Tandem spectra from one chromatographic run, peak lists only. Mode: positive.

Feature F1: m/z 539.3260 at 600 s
        MZ    rel_int
=====================
  213.2186          6
  215.0084          6
  224.1483          6
  227.2222          6
  236.1432          8
  255.2180          8
  265.0753          8
  266.0182          6
  281.2912         11
  282.2747         23
  283.2842          9
  284.2823          5
  291.0977         17
  293.0908          6
  346.2521          6
  360.0920          5
  373.1837         12
  455.2777         23
  519.3387          7
  536.3525         14
  537.3669         13
  539.3218        100

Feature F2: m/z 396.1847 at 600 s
        MZ    rel_int
=====================
  165.9783          3
  166.9845          7
  167.9893          1
  185.1343          1
  192.1802          1
  199.9662        100
  200.9675         12
  201.9608         20
  202.9675          2
  229.2740          1
  255.1395          1
  281.1717          1
  288.2609          1
  316.0187          1
  318.2836          2
  363.0554          1
  394.2169          2
  394.3461         27

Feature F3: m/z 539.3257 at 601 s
        MZ    rel_int
=====================
  173.1305          6
  174.1374          6
  191.1759          6
  219.0984          6
  221.0186          7
  223.0666          6
  245.1153          6
  248.0237          6
  257.1078          7
  282.2761         18
  291.0952         62
  299.0663          8
  341.2010          9
  373.1769         37
  373.2245          6
  374.1834         13
  409.9688          6
  454.2701         10
  536.3621          6
  537.3554         28
  537.3934         11
  539.3253        100

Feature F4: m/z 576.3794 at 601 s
        MZ    rel_int
=====================
  195.1082          3
  229.1962          3
  251.0463          9
  258.0382          3
  259.2385          3
  262.2341          3
  265.0620         44
  266.0621          6
  282.2787          3
  359.3339          3
  377.1887          3
  391.2018        100
  392.2043         16
  393.2935          3
  465.2677          5
  466.3064          5
  517.3457         70
  518.3451         26
  519.3593          4
  520.3570          4
  543.3754          3
  573.4920          3

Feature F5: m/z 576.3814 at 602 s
        MZ    rel_int
=====================
  189.0339          5
  251.0453          7
  255.0785          5
  265.0602         52
  266.0706          6
  276.0496          5
  297.2583          8
  339.0987          6
  377.1836          6
  391.2020        100
  392.2129         12
  393.2066          6
  399.3136         18
  400.3025          6
  463.2495          6
  517.3456         71
  518.1918          6
  518.3450         33
  519.3569          5
  522.3750          5
  523.3127          5
  573.4819          5

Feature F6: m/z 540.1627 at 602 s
        MZ    rel_int
=====================
  167.9930          3
  187.0323          3
  188.0364          2
  207.0055          5
  209.0165          2
  215.0601          6
  221.0191          7
  257.1166          3
  274.0706          4
  282.2809          9
  283.1229          3
  291.0991        100
  292.1002         14
  293.0986          3
  341.2037          4
  373.1763         80
  374.1798         17
  375.1789          6
  457.2366          2
  479.4972          2
  537.3603          2
  538.4468          2

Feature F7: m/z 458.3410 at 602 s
        MZ    rel_int
=====================
  189.1617          2
  198.1814          2
  205.0941          2
  220.0759          4
  220.1118        100
  221.1158         17
  221.1467          2
  222.1217          2
  229.0410          2
  245.1612          2
  259.2029          2
  260.0670          3
  288.1814          3
  310.3125          2
  314.2835          5
  358.1605          2
  375.2470          9
  376.1967          2
  379.1116          1
  387.2362          2
  456.4660          1
  458.3374         11

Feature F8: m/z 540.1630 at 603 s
        MZ    rel_int
=====================
  181.0013          4
  189.0519          5
  207.0020          4
  221.0176          4
  227.1584          4
  234.1098          3
  238.1603          3
  250.0410          4
  274.0760          5
  282.2742         18
  291.0990        100
  292.1003         16
  293.0905          5
  321.1634          6
  341.2037          5
  373.1774         70
  374.1813         15
  374.2750          3
  375.1725         10
  437.0205          3
  463.2903          4
  538.4799          5

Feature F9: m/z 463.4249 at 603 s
        MZ    rel_int
=====================
  177.0963          2
  186.1826          2
  187.0737          2
  187.1475          2
  194.0026          2
  222.1142          2
  238.2535          3
  255.2163          2
  256.2646        100
  257.2655         12
  260.0589          2
  268.1245          2
  306.9776          2
  315.2202          2
  338.3414         65
  339.3441         18
  340.3513          2
  342.3004          2
  369.1587          2
  460.2673          2
  461.3127          2
  461.3506          2

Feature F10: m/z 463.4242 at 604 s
        MZ    rel_int
=====================
  177.1206          3
  214.2202          6
  222.1478          4
  223.0650          4
  225.0466          3
  229.1237          3
  238.2639          9
  241.0833          4
  242.1921          4
  249.1844          4
  256.2617        100
  257.2659         14
  281.0509          3
  294.2295          5
  338.3406         67
  338.3998          4
  339.3289          5
  339.3507          6
  340.3556          3
  379.3575          4
  447.3494          3
  461.4399          7

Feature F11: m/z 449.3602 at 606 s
        MZ    rel_int
=====================
  197.1310          7
  199.9624          5
  209.0301          6
  218.1132          8
  224.1501         16
  225.1607          7
  226.1414          6
  244.2125          6
  267.2169         10
  273.1310         10
  281.2159         26
  319.2658          9
  337.2315         15
  386.2878          5
  408.4233          5
  433.3339          5
  446.3238          8
  446.4069          4
  447.0519          3
  447.2953          6
  447.3636          6
  449.3626        100

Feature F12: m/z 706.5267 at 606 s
        MZ    rel_int
=====================
  184.0776          6
  209.1149          5
  251.0920          4
  283.2893          4
  306.1336         11
  307.1443          4
  352.1374          5
  401.2588          5
  418.2497          4
  420.2649          6
  425.3331          4
  436.2650          5
  437.2700          4
  438.2781          5
  464.2758          6
  482.2750         31
  483.2762          9
  564.5163          4
  594.4005         91
  595.4000         18
  703.5196          5
  706.5261        100

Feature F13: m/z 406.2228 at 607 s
        MZ    rel_int
=====================
  167.7986          1
  167.9944         23
  168.0309          2
  168.0818          1
  168.9983          3
  169.9854          5
  170.0531          1
  170.9929          3
  187.0728          2
  229.1997          1
  253.0705          1
  262.1378          1
  265.2535          1
  281.2304          1
  297.2595          1
  309.2282          1
  349.2295          1
  350.2529          1
  372.2442          1
  376.2187          1
  388.2139          5
  406.2212        100

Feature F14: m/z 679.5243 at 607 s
        MZ    rel_int
=====================
  177.0878          8
  233.1375          9
  251.1390         10
  279.1329         26
  335.1958         33
  336.1972          9
  353.2016         16
  354.2131          9
  391.2577        100
  392.2578         13
  409.2286          7
  409.2688         25
  437.3426          9
  465.3312         56
  466.3382         13
  483.3422         23
  521.4031         17
  522.3999          7
  567.4052         10
  595.4711         29
  596.4775         11
  679.5212         18

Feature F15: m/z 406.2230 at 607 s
        MZ    rel_int
=====================
  166.9823          1
  167.9930         24
  168.9901          1
  169.9897          3
  180.0023          1
  184.0048          1
  184.1719          1
  194.0313          1
  199.9625          1
  206.0025          1
  213.0064          1
  222.1640          1
  301.1313          1
  326.3423          1
  349.2678          1
  372.2402          1
  388.2171          2
  390.2149          1
  391.2218          1
  403.3530          1
  404.3368          1
  406.2235        100

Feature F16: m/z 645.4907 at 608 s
        MZ    rel_int
=====================
  177.0884        100
  178.0864          7
  190.1249         17
  193.1208         48
  194.1248          7
  245.1180         15
  265.1761         36
  276.1636         12
  286.1436         42
  304.1478         10
  309.2013         57
  322.1684         12
  337.2324         57
  338.2340         16
  350.1576         12
  378.2262         52
  406.2225         10
  425.3300          8
  469.3498         20
  490.3520          9
  536.3506          8
  643.5226         13

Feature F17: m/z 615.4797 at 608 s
        MZ    rel_int
=====================
  177.0884        100
  178.0908         23
  191.1061          5
  193.1203         96
  194.1237         11
  195.0634         12
  197.0804          8
  209.1494          6
  223.0603          9
  241.0692         12
  265.1766          5
  309.2050         28
  310.2111          9
  325.2302          5
  337.2365         39
  338.2385         11
  349.2863          5
  355.2445          5
  469.3482         29
  470.3523         16
  471.3520          6
  497.3783          8

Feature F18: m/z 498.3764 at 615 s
        MZ    rel_int
=====================
  188.0751          7
  195.0598         10
  199.2240         10
  200.9612          9
  205.0975         11
  207.1151        100
  243.1703          7
  258.0963          8
  259.0797         11
  259.1040         10
  273.0791         11
  291.0409         10
  318.2430          8
  334.1606         10
  335.1742          9
  362.1595         11
  414.2374          8
  442.4517         10
  444.3498         10
  478.4008         14
  495.4783          7
  496.4958          9

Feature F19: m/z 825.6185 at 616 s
        MZ    rel_int
=====================
  238.0817          5
  260.1645         12
  283.1234          7
  288.1554          6
  304.1496          5
  306.1689         19
  307.1823          6
  316.1559         10
  332.1501         18
  334.1642        100
  335.1690         15
  343.1468          5
  350.1627          7
  352.1783         45
  353.1778          7
  464.2959         13
  480.3336         14
  679.4854          8
  680.4766          8
  768.5384          9
  821.5428          9
  823.5673          6

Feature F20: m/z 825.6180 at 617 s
        MZ    rel_int
=====================
  242.1556          5
  277.1166          8
  288.1606         11
  289.1623          7
  295.1209         16
  306.1732         18
  307.1836          9
  332.1479         22
  333.1467          7
  334.1653        100
  335.1679         19
  338.1469          5
  346.2520          5
  350.1570          7
  351.1605          5
  352.1749         90
  353.1773         12
  370.1901          8
  477.3055          6
  486.3614          6
  768.5384         13
  823.5657          8

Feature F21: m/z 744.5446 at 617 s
        MZ    rel_int
=====================
  184.0709          3
  202.1681          3
  262.1424          3
  265.2531          7
  266.2542          3
  293.2176          3
  308.1522          8
  319.2618          3
  397.3768          3
  599.5064         10
  600.5055          7
  601.5209          6
  602.5187          5
  603.5342         43
  604.5348         12
  605.5412          7
  630.4029          4
  632.4122          9
  633.4216          5
  685.5212          3
  742.5235          9
  744.5367        100

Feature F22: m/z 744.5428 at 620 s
        MZ    rel_int
=====================
  205.0836          4
  251.0909          4
  253.1069         10
  265.2530          4
  269.1019          4
  290.1360          4
  306.1364          4
  308.1509         18
  309.1477          5
  572.3995          5
  600.5110          5
  601.5142          8
  603.5325         35
  604.5353         11
  630.4021          6
  636.4042          4
  666.5276          5
  684.5186         18
  685.5123          8
  688.5048          4
  742.5195         29
  744.5348        100

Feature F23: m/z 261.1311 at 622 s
        MZ    rel_int
=====================
  184.0997         19
  188.1185         16
  221.1718         11
  261.1299        100

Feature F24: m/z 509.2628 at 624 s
        MZ    rel_int
=====================
  167.9920         24
  198.2219         25
  201.1329         25
  216.1721         19
  220.1621         16
  244.1720         28
  245.1461         29
  246.1306         18
  253.1941         20
  254.2555         16
  283.2033         21
  286.2103         18
  290.1055         19
  301.2278         16
  342.2021         21
  342.2776        100
  343.2809         16
  409.8423         19
  410.7870         23
  427.2886         20
  507.3363         16
  509.2578         21

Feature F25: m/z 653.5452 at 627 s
        MZ    rel_int
=====================
  179.0698          4
  190.1238         10
  192.1387         27
  216.1020          8
  218.1143          8
  220.0961         20
  220.1427          4
  225.0704          5
  234.1175          4
  236.1258         16
  238.1110          4
  262.1076         59
  263.1110         20
  264.1223        100
  265.1266         21
  280.1172         24
  281.1249          4
  282.1318         17
  291.0033          4
  380.3127          5
  544.3641         29
  545.3607         10

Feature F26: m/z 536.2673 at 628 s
        MZ    rel_int
=====================
  183.1164          2
  193.1030          1
  197.1354          2
  207.1210          3
  225.1328          4
  226.1369          1
  232.1433          1
  239.1458          3
  251.0437          2
  261.2186          4
  267.2129          1
  277.1935          3
  279.2248          2
  282.2777          5
  283.2779          2
  295.2083        100
  295.2965          2
  296.2129         13
  297.2094          5
  313.2168          7
  369.2810         11
  370.2911          3

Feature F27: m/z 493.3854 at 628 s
        MZ    rel_int
=====================
  177.0806          3
  224.1332          2
  228.1817          2
  251.1210          2
  256.2148          2
  269.1356         37
  270.1389          8
  274.8057          2
  277.1379          3
  294.2732          2
  308.2132          2
  308.2940          2
  309.1050          2
  329.1768          2
  381.2601        100
  382.2632         17
  383.2663          5
  403.8201          2
  418.2435          2
  490.4667          3
  491.4610          2
  493.3867         75

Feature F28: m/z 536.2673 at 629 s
        MZ    rel_int
=====================
  177.1243          1
  181.1048          2
  181.1246          1
  207.1171          2
  209.1345          1
  211.1467          2
  225.1332          5
  226.1279          3
  251.0486          3
  261.2222          2
  267.2180          3
  277.1973          6
  281.2945          2
  282.2800          5
  295.2088        100
  296.2124         29
  297.2039          5
  313.2191          5
  314.2229          3
  369.2799         12
  370.2812          3
  371.2804          2

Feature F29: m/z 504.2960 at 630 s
        MZ    rel_int
=====================
  167.9950        100
  169.9891         17
  189.1589          8
  191.1457          6
  201.1302          5
  207.1797          7
  216.1750          6
  219.2083          7
  220.1021          7
  221.1920          7
  223.1177         13
  245.2256         17
  263.1104          6
  263.2407          6
  264.2325          7
  301.8270          6
  408.7878          7
  421.2376          5
  460.3573          7
  461.2143          6
  501.4317          7
  504.2905          5

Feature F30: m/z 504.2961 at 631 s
        MZ    rel_int
=====================
  167.9936        100
  168.9936         35
  169.9810          9
  170.9896         12
  193.1560         10
  193.1924         10
  203.1747          8
  205.0160         11
  215.0251         13
  224.2038         14
  245.1953          8
  245.2291         22
  249.2010         10
  251.0530          8
  263.2410         16
  269.0641         12
  319.3026         11
  344.1744          9
  416.2264         11
  434.4247          8
  457.2905         16
  502.4081         12

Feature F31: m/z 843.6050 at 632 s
        MZ    rel_int
=====================
  244.1474          5
  293.0951          6
  305.1525          7
  319.0846          7
  321.0972          5
  337.0949          6
  361.1357          5
  362.1895          4
  369.1160          5
  422.2767          4
  436.7726          4
  635.3365          4
  649.4702          7
  701.4879          4
  761.6080         25
  763.6108          5
  783.5851         43
  784.5755         14
  785.5915          6
  840.3817          7
  841.3773         10
  843.6085        100

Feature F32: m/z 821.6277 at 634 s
        MZ    rel_int
=====================
  247.2196         18
  303.2071         28
  305.1509         62
  317.1814         20
  323.1541         32
  329.1357         25
  337.1788         26
  344.1509         19
  344.2104         21
  345.2159        100
  346.2193         33
  389.2021         34
  435.2847         57
  534.9689         42
  535.9818         20
  547.4185         43
  565.4167         44
  605.5480         24
  606.5453         17
  762.6160         25
  818.6431         21
  819.6426         20

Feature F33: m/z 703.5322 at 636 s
        MZ    rel_int
=====================
  177.0884         81
  178.0914         19
  193.1194         37
  265.1762        100
  266.1803          7
  293.2281          7
  307.2617          8
  318.2044         13
  337.2332         98
  338.2358         20
  353.2646         15
  354.2669          8
  362.1931          7
  420.2680          7
  425.3259         22
  497.3792         11
  548.3924          9
  594.3998         17
  604.4468          8
  645.5311          8
  701.4752          7
  701.5170          9

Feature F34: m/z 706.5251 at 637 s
        MZ    rel_int
=====================
  177.0856         40
  193.1146         15
  265.1745         15
  266.1758          9
  281.2071          9
  306.1215         13
  337.2405         17
  338.2347         26
  355.0712         15
  377.3241          8
  380.2123         10
  425.3255          8
  426.3224         12
  433.2884          8
  438.2838         17
  492.3309         12
  548.3760         10
  550.4070         10
  594.3979         35
  643.4900         12
  691.4938         13
  706.5195        100

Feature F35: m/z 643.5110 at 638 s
        MZ    rel_int
=====================
  177.0882         77
  178.0907         10
  193.1192         67
  195.1208          2
  209.1523          5
  226.0711          2
  265.1793          5
  289.2047          2
  337.2349        100
  338.2394         14
  353.2646          8
  357.2558          4
  358.2764          3
  409.2883          3
  497.3809         49
  498.3854         15
  499.3958          4
  515.3900          2
  563.3707          3
  640.8808          3
  640.9504          2
  641.4775          2

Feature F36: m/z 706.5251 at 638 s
        MZ    rel_int
=====================
  178.0830          7
  227.0396          5
  245.1226          7
  265.1703         18
  277.1304          6
  306.1559          6
  316.1964          8
  318.2054         10
  332.2263          5
  337.2291         13
  337.2559          5
  358.1725          6
  362.1888          5
  377.3252          6
  548.3980          7
  550.4036         12
  551.4448          6
  558.3865          5
  589.5103          6
  594.3989         25
  595.4015         23
  706.5225        100

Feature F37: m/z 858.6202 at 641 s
        MZ    rel_int
=====================
  219.0992         12
  229.1462         12
  247.1030         13
  265.1042         32
  266.1080         17
  267.1179         15
  293.1781         19
  309.0975         56
  311.1139        100
  312.1195         55
  330.1298         12
  367.1857         29
  370.1282         17
  377.1635         12
  385.1797         17
  398.3980         12
  423.2213         12
  468.2913         13
  575.5059         14
  801.5403         20
  803.5710         15
  856.5790         26

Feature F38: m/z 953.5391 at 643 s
        MZ    rel_int
=====================
  388.1774          4
  397.1568          4
  406.1868          6
  407.1862          4
  415.1753         19
  416.1786          6
  462.2542          5
  471.2366          9
  509.3121          4
  563.2252        100
  564.2328         33
  565.2269         16
  619.2900         57
  620.2921         38
  621.3000          8
  675.3542         61
  676.3569         25
  711.2951          6
  731.2896          4
  731.4122         42
  732.4096         24
  733.4208         10

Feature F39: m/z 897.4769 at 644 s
        MZ    rel_int
=====================
  305.1783          8
  324.1920          5
  397.1596          5
  415.1791         31
  461.9457          6
  471.2347          6
  527.2930          6
  563.2299        100
  564.2288         29
  564.3538          7
  565.2407          5
  617.5140          6
  619.2889         66
  620.2950         31
  621.2974         20
  675.3504         76
  676.3602         49
  677.3489         12
  711.2732         20
  731.3961         13
  769.3372          5
  808.0023          5

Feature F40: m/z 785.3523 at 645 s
        MZ    rel_int
=====================
  184.0731        100
  184.1000         27
  185.0784          7
  219.1723          8
  239.0861          7
  323.2867         10
  398.1209          8
  410.2725         17
  415.1806         10
  416.1801          7
  437.2833          7
  504.8826         10
  563.2250         72
  564.2376         29
  565.2365          7
  566.2373          8
  575.4957         13
  619.3044         34
  620.2941         18
  711.2790         16
  736.7693          8
  777.3790         11

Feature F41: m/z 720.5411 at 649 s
        MZ    rel_int
=====================
  385.1684          4
  390.2771          6
  392.2784          7
  436.2631          9
  452.2975          6
  496.2910         18
  497.2851          4
  502.3885          4
  548.3979         12
  564.4333          8
  566.4142          6
  577.5125         17
  578.5197         13
  579.5263          4
  606.4476          4
  608.4116         62
  609.4189         25
  610.4114          5
  660.5192          7
  661.5208          4
  717.5220          6
  720.5396        100

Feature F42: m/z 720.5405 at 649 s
        MZ    rel_int
=====================
  278.1386          5
  320.1525          2
  324.1449          8
  372.2528          3
  384.1881          2
  436.2654         15
  452.3014          6
  454.2834          3
  496.2963         16
  497.2918          5
  548.3944         10
  549.3981          4
  577.5173         10
  578.5194          2
  603.5276          2
  608.4122         67
  609.4243         15
  610.4212          6
  660.5163          4
  662.6048          2
  686.1272          2
  720.5425        100

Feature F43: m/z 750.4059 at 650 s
        MZ    rel_int
=====================
  304.1192          6
  307.0942          1
  408.3053          3
  413.1957          1
  693.3458          1
  709.3791        100
  710.3849         44
  711.2673          1
  711.3787         48
  711.6302          2
  712.3822         12
  713.3925          2

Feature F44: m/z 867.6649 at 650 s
        MZ    rel_int
=====================
  209.0822          3
  270.1447          4
  272.1661          9
  274.1409          7
  290.1732         15
  316.1524          9
  318.1773          6
  334.1712          5
  344.1520          5
  352.1723          3
  360.1456         15
  362.1602        100
  363.1600         22
  364.1748          5
  380.1695         46
  381.1747          9
  418.2752          3
  436.2331         11
  437.2359          6
  810.5674          3
  863.5955          4
  864.5977          4

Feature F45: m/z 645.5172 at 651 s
        MZ    rel_int
=====================
  217.2008          7
  233.1868          5
  263.1574          5
  291.1147          9
  306.2726          8
  347.1761         22
  349.2842         19
  362.3394          6
  369.3055          6
  385.3098         11
  389.2808         11
  403.2337         13
  408.3429          5
  436.2711          8
  441.2946         54
  442.2884          9
  480.2663         10
  487.3459          5
  516.4364          7
  591.4055         10
  592.4049          5
  645.5165        100

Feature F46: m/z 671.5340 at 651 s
        MZ    rel_int
=====================
  189.1570          2
  215.1796          2
  246.1275          2
  278.0995          2
  281.1741          2
  283.2909          2
  327.0862          2
  353.1053          2
  389.2736          5
  391.2957          2
  446.3345          2
  465.2247          2
  471.3074          2
  543.2551          2
  565.3306          2
  592.3430          2
  611.3720          2
  650.5193          2
  652.5245          2
  669.4295          4
  669.5448          2
  671.5327        100

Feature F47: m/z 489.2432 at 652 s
        MZ    rel_int
=====================
  189.1611          4
  190.1524         10
  202.9911          5
  288.2740         22
  289.2815         10
  290.2728         11
  316.8008         12
  322.2532        100
  323.2572         20
  324.2602          7
  334.2582          8
  336.7940         12
  336.8224         11
  343.8130          5
  352.8172          9
  364.7997          8
  374.1773         10
  426.7973          6
  429.3975          7
  445.2742          6
  486.5328          7
  487.3880         12

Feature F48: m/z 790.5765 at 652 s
        MZ    rel_int
=====================
  184.0706          9
  219.1708         17
  247.1973          9
  306.1293          9
  348.1960          8
  351.2148          8
  376.1745          8
  506.3113          7
  547.4094          7
  548.4033          7
  569.4289         18
  570.4363         11
  575.4978         22
  677.5479         10
  679.4573         11
  710.3768          9
  711.3638         11
  786.5770         11
  787.5792          9
  788.5582          8
  788.6095         10
  790.5760        100

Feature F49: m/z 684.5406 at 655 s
        MZ    rel_int
=====================
  193.0459          9
  195.0634         11
  221.0441         34
  239.0555        100
  240.0588         20
  241.0612          4
  257.0645          6
  295.1142         10
  327.0804          4
  353.0969         10
  439.1983          6
  453.2260          9
  465.2161          8
  543.2581          5
  557.2776          5
  565.3443         21
  566.3482         16
  577.3663          7
  591.3593         14
  592.3646          4
  669.4069         30
  670.4090         13

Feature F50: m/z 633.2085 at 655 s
        MZ    rel_int
=====================
  187.1094         28
  208.1364         11
  223.0661         11
  229.1581         13
  230.1076         11
  231.1583         11
  245.1308         14
  308.2959         13
  340.0829         52
  354.0968         78
  396.1430         43
  398.1382         13
  410.1601         64
  410.2470         23
  411.1622         14
  466.2226        100
  467.2259         18
  469.2220         12
  522.3762         12
  631.5159         17
  631.6059         14
  633.2090         68

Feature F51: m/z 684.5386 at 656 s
        MZ    rel_int
=====================
  193.0511         11
  195.0642         16
  211.0564          5
  221.0450         30
  223.0607         12
  239.0557        100
  240.0584         21
  241.0673         12
  257.0618          6
  295.1163          5
  313.1323          5
  431.1323          7
  439.2032         10
  465.2227          7
  543.2667          9
  557.2798          8
  565.3401         12
  566.3414          9
  591.3519         24
  592.3743         10
  669.4080         47
  670.4112         22

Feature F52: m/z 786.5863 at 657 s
        MZ    rel_int
=====================
  184.0741         49
  185.0765          3
  186.0782          2
  219.1506          1
  239.1784          1
  241.0753          1
  279.0832          2
  281.1015          2
  305.2180          2
  336.1408          1
  393.2115          1
  424.2686          2
  520.3388          1
  560.3226          1
  575.5262          1
  576.5363          1
  672.4439          2
  674.4579          6
  675.4689          2
  676.4811          1
  784.5671         16
  786.5841        100

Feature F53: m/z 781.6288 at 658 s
        MZ    rel_int
=====================
  184.0741         93
  218.1521          6
  244.1301         10
  245.1345          8
  246.1491         40
  274.1433         10
  290.1369         35
  316.1194         17
  317.1184          7
  318.1331         25
  334.1294         12
  336.1424        100
  337.1505         11
  354.1505          6
  392.2049          8
  576.4968          7
  597.4886         21
  598.4872          7
  674.4573          6
  721.4765         11
  722.4789          7
  723.4938          5

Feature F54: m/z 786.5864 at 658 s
        MZ    rel_int
=====================
  184.0722         44
  185.0808          2
  246.1480          1
  279.0895          1
  281.0977          1
  290.1427          1
  291.0651          1
  291.1543          1
  337.1479          2
  338.1632          1
  356.1971          1
  564.3707          1
  575.5030          2
  599.4927          1
  672.4488          2
  673.4484          1
  674.4619          6
  675.4607          2
  757.6233          1
  783.5822          1
  784.5688         20
  786.5848        100

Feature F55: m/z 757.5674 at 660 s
        MZ    rel_int
=====================
  184.0726         34
  185.0796          1
  197.0787          3
  217.0898          1
  231.0867          1
  237.1081          1
  242.1902          2
  300.0620          1
  323.2435          1
  352.3070          1
  432.2282          1
  515.3800          3
  543.3957          1
  645.4509          9
  646.4581          3
  691.5178          2
  691.5610          1
  694.5067          1
  738.5407          6
  739.5502          4
  740.5454          2
  757.5693        100

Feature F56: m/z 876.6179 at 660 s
        MZ    rel_int
=====================
  280.1124         13
  305.9789         14
  323.1207         11
  329.1211         12
  336.1839         10
  580.4289         10
  623.4978         10
  661.9532         11
  691.5093         20
  731.5283         17
  749.5178         10
  794.6031         11
  816.5950         12
  817.6306         23
  819.6671          9
  842.5950         10
  848.8063         11
  872.6096         12
  873.6221         58
  874.5377         10
  874.6313         22
  876.6172        100

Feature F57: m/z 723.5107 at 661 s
        MZ    rel_int
=====================
  189.1639          6
  205.1911          7
  215.0528          7
  236.1748          6
  271.1106         10
  354.1663          6
  443.1996         19
  484.0151          6
  501.4264          6
  505.3188          6
  505.3423          6
  563.4202          7
  583.3504         22
  584.3536          8
  625.5047          7
  665.3851          8
  703.4673          7
  705.5129         14
  706.5073         10
  720.5413         13
  721.6243          6
  723.5099        100

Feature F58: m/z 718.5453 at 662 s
        MZ    rel_int
=====================
  184.0708         21
  191.1407         58
  215.0484        100
  237.0856         17
  264.2650         16
  265.2534         14
  271.1154         78
  282.2788         19
  283.2851         15
  309.1135         15
  405.2502         16
  450.2776         18
  562.4116         27
  563.4122         16
  575.4983         25
  577.5208         41
  578.5303         47
  579.3636         38
  600.5401         15
  715.5535         18
  716.5457         19
  716.7335         16

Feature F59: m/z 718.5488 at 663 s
        MZ    rel_int
=====================
  177.1563         22
  191.1454         73
  215.0459         75
  271.1201         42
  283.2792         36
  309.0985         34
  314.3055         21
  363.2151         22
  365.1444         41
  374.1234         22
  397.1680         18
  437.2058         24
  453.2229         19
  467.2675         18
  550.4166         22
  562.4133         30
  577.5176        100
  578.5172         25
  678.6502         21
  716.5003         24
  716.5510         22
  716.5869         24

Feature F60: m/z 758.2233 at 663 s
        MZ    rel_int
=====================
  184.0732        100
  221.0826          6
  225.0419         11
  239.0939         17
  267.0030          6
  281.0493         15
  282.0484         10
  299.0621         49
  300.0628         16
  301.0603          9
  341.0191          9
  344.9692          5
  355.0704         25
  356.0698          8
  357.0743          6
  359.0301         21
  360.0263         12
  415.0362         32
  416.0363         11
  417.0316          7
  429.0829         10
  475.0062          7

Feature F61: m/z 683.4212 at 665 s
        MZ    rel_int
=====================
  241.0822         71
  257.2276         44
  327.0881         51
  353.0946         81
  381.1244         46
  431.1357         96
  453.2271         58
  454.2172         71
  466.2167         52
  480.2433         69
  495.2626         83
  551.3311         45
  552.3241         61
  557.2918         86
  558.2861         80
  579.3651        100
  580.3560         44
  605.3615         49
  670.3949         45
  680.4704         48
  681.4885         62
  683.4227         64

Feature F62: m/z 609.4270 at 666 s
        MZ    rel_int
=====================
  189.1680          4
  235.1342          6
  235.1641          4
  239.0930          2
  260.2420          3
  268.0047          4
  275.2536          3
  277.1362          4
  308.2807          3
  317.0910          4
  326.1799          2
  327.2241          3
  402.2813          3
  403.3052          3
  493.2539          4
  532.3170          4
  539.3430          4
  590.5432          2
  606.5145          3
  607.3171          2
  607.4067          2
  609.4280        100

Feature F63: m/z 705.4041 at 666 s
        MZ    rel_int
=====================
  304.1532          2
  322.1582          2
  328.0981          1
  344.2166          2
  371.0847          1
  434.2893          3
  454.2244          1
  462.2861          2
  480.2890          1
  533.3879          1
  579.3646          2
  580.3833          2
  592.4167          2
  606.3764          1
  645.5007          2
  684.4246          2
  685.4214          2
  686.4137          1
  703.3832          2
  703.5039          3
  703.5400          2
  705.4047        100

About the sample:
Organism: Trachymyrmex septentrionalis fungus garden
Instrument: maXis
Sample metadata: material: fungus garden; extract: dichloromethane/methanol; method: C18 reversed phase, ESI, maXis Q-TOF
Study: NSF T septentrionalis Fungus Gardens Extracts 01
